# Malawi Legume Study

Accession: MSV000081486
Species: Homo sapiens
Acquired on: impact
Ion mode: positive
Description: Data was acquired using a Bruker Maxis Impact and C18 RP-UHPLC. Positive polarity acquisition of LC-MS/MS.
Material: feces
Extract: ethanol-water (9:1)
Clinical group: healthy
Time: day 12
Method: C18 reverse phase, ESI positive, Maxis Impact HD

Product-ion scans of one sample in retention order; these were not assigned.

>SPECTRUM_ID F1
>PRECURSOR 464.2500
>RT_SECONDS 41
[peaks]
127.0851/41|155.0795/50|156.0840/6|213.1240/26|227.9719/6
233.1441/7|252.1321/22|310.1776/95|311.1682/7|333.1494/6
341.6741/6|349.1894/17|408.2482/7|464.2552/100

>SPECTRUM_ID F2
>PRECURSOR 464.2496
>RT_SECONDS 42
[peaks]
127.0869/24|141.9799/5|155.0820/81|156.0936/10|213.1253/19
214.1236/7|252.1376/40|310.1740/100|311.1786/20|349.1924/9
407.2224/6|412.0035/7|447.2329/5|464.2519/100

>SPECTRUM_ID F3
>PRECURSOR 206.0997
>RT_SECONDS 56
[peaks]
118.0649/17|142.0635/3|143.0715/6|144.0786/9|146.0591/37
147.0638/4|159.0904/7|170.0603/6|188.0701/100|189.0745/13

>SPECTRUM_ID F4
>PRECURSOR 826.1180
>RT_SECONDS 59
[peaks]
188.0697/63|205.0952/49|227.0887/9|349.9665/11|490.0336/10
558.0282/9|575.7563/9|622.0327/100|623.0327/24|637.0958/16
644.0164/12|652.8513/9|667.5693/10|674.0950/11

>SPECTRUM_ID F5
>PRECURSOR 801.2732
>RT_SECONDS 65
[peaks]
125.0368/10|181.0809/17|204.0906/11|237.1173/12|238.0710/14
280.0803/12|358.1148/12|400.1310/17|418.1304/28|419.1318/13
621.2138/100|622.2128/17|648.4889/11|705.9410/11

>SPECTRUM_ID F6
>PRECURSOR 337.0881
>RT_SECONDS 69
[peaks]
98.0612/30|130.0643/100|201.0080/40|226.0941/30|235.0964/34
243.0439/38|285.0669/29|285.9715/29|304.1234/29|304.9128/31
309.1032/31|321.0850/30|331.2186/55|335.2242/29

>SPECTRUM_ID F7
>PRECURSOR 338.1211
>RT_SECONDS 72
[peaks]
84.0534/31|129.0969/37|130.0629/100|172.0568/28|176.0684/24
182.9975/27|195.0941/27|220.1026/25|232.0887/29|237.9723/25
276.9104/25|285.0789/35|309.1235/30|312.8800/41

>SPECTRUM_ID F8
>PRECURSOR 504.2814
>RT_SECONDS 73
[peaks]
85.0306/6|98.0572/14|126.0417/15|127.0590/7|213.1013/7
213.1308/21|310.1744/14|311.1826/24|322.8324/7|387.3304/8
407.2243/21|408.2375/7|457.7916/10|504.2850/100

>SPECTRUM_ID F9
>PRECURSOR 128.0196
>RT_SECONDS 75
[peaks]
82.0651/66|93.0222/88|98.9840/56|101.0573/59|105.0664/78
114.0263/100

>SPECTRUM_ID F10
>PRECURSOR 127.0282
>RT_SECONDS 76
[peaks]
81.0352/9|84.9592/100|101.0196/9|102.9683/6|104.9652/10
110.0596/24|110.9703/7|116.9780/12|120.9856/8|121.9863/12

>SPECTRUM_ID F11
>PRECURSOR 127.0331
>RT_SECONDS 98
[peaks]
84.9599/100|108.9869/11|115.9840/12|116.0028/9|120.9781/7

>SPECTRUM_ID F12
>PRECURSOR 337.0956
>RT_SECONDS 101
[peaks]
109.0293/13|130.0413/15|130.0646/100|146.0585/15|168.0393/15
171.0328/11|181.0675/12|182.9371/12|196.8637/14|235.1191/16
239.8898/15|287.0983/18|328.0562/15|335.1276/12

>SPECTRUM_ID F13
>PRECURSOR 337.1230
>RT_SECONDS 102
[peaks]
98.0585/20|130.0637/100|131.0689/13|163.0361/13|205.0101/16
217.1145/14|283.8782/21|290.8993/14|297.9406/21|300.0225/15
309.8831/12|317.1840/13|335.0423/13|335.2110/13

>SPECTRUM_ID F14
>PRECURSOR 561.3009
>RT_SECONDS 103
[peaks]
127.0795/17|136.0755/11|155.0802/26|156.0803/20|213.1202/14
252.1345/10|310.1756/38|332.2201/10|351.2025/12|407.2309/72
408.2280/19|423.4713/11|451.8694/11|561.3024/100

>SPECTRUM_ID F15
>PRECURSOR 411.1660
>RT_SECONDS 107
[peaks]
98.0564/5|167.0246/6|195.1080/7|215.1362/28|216.1416/8
250.7448/8|299.0393/6|312.1933/27|333.8760/7|344.0045/6
350.0204/5|359.2500/9|367.9381/6|409.2452/100

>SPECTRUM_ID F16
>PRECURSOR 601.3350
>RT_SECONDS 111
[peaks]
158.1059/9|167.1146/13|195.1125/15|213.1243/27|214.1310/9
310.1724/26|338.0992/9|407.2298/56|408.2313/12|504.2873/27
505.2863/19|532.1108/13|576.1486/9|601.3307/100

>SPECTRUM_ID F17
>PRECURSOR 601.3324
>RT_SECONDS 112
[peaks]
126.0560/16|195.1103/27|213.1237/50|310.1741/36|311.1829/10
337.1056/12|407.1379/8|407.2278/44|408.2313/15|504.2748/10
505.2874/7|507.2168/7|582.5865/7|601.3342/100

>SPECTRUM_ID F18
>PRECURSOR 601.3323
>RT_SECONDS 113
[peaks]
126.0538/6|167.1169/7|177.0969/5|195.1136/8|213.1221/38
310.1779/35|311.1726/9|353.3593/5|373.9384/5|407.2275/36
408.2314/8|504.2796/18|551.8868/5|601.3332/100

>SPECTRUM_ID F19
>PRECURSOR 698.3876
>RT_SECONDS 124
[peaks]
126.0568/15|167.1191/14|195.1126/26|213.1225/71|310.1749/100
311.1808/13|407.2308/50|408.2312/15|504.2795/73|505.2837/15
545.2318/12|601.3333/12|602.3379/13|698.3886/98

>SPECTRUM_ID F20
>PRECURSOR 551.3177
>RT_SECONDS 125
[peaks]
183.1501/18|184.1512/11|195.1113/8|211.1398/12|226.1152/28
227.1048/12|323.1729/35|341.1761/10|394.1987/8|436.2529/8
438.2395/38|439.2392/22|488.0764/8|551.3192/100

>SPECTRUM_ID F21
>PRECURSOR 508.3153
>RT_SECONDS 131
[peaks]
98.0577/11|174.0759/18|215.1398/29|312.1095/11|312.1913/47
313.1967/15|323.2296/14|405.0658/16|409.2466/14|410.2456/14
439.8052/16|503.7424/15|506.2961/39|508.3120/100

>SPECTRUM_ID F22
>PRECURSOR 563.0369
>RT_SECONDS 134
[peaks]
271.0312/4|293.0128/100|294.0132/11|295.0101/12|311.0235/5

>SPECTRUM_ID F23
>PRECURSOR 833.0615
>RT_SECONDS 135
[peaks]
293.0129/100|294.0142/11|295.0069/7|311.0252/4|563.0375/13
565.0342/3

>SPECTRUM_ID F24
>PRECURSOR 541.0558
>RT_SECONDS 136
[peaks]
134.0803/3|155.9514/4|156.0115/54|192.9926/3|204.1069/4
271.0297/100|272.0308/15|273.0219/6|275.0240/4|332.0002/3
383.3627/3|402.0159/5|453.0505/3|481.5800/3

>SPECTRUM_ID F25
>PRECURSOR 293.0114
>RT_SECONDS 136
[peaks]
120.0790/7|132.0458/6|159.0102/6|183.8386/8|192.9660/8
216.0091/9|228.9962/6|243.1771/6|244.0343/7|259.9925/6
263.0696/6|271.0322/12|282.1831/7|293.0124/100

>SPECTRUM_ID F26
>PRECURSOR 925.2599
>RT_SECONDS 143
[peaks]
287.0578/24|397.0596/9|407.0743/10|493.1531/91|494.1549/12
509.1220/17|706.2000/12|779.1924/49|922.0237/20|922.2565/33
922.7449/28|923.2589/15|923.7546/14|925.2660/100

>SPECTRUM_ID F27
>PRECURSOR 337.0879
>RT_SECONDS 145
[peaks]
127.0866/82|146.9835/64|161.1041/95|171.0620/90|190.9969/67
228.9487/72|256.8878/77|280.0520/62|294.2295/85|300.9124/64
310.9756/82|320.2290/69|331.1272/100|331.8923/62

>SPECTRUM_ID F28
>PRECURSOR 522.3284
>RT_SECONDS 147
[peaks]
86.0969/13|195.1098/12|211.1396/18|212.1478/12|215.1368/19
263.0798/12|279.1437/13|283.1114/10|294.1199/10|312.1838/39
409.2438/29|478.1408/10|501.7813/11|522.3214/100

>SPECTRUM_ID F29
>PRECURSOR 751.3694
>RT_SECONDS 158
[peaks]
126.0564/9|138.0542/49|154.1108/11|168.0656/31|186.0764/13
204.0859/57|205.0879/12|234.1083/11|366.1416/100|368.1460/12
425.2813/18|545.2931/26|569.2158/10|670.8437/18

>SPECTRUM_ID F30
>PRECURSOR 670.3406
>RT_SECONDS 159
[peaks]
126.0532/21|138.0545/28|144.0671/7|168.0655/18|186.0768/19
199.1066/9|204.0859/100|205.0875/10|217.1101/5|329.1800/7
426.2349/10|520.3484/5|545.2899/20|546.2887/10
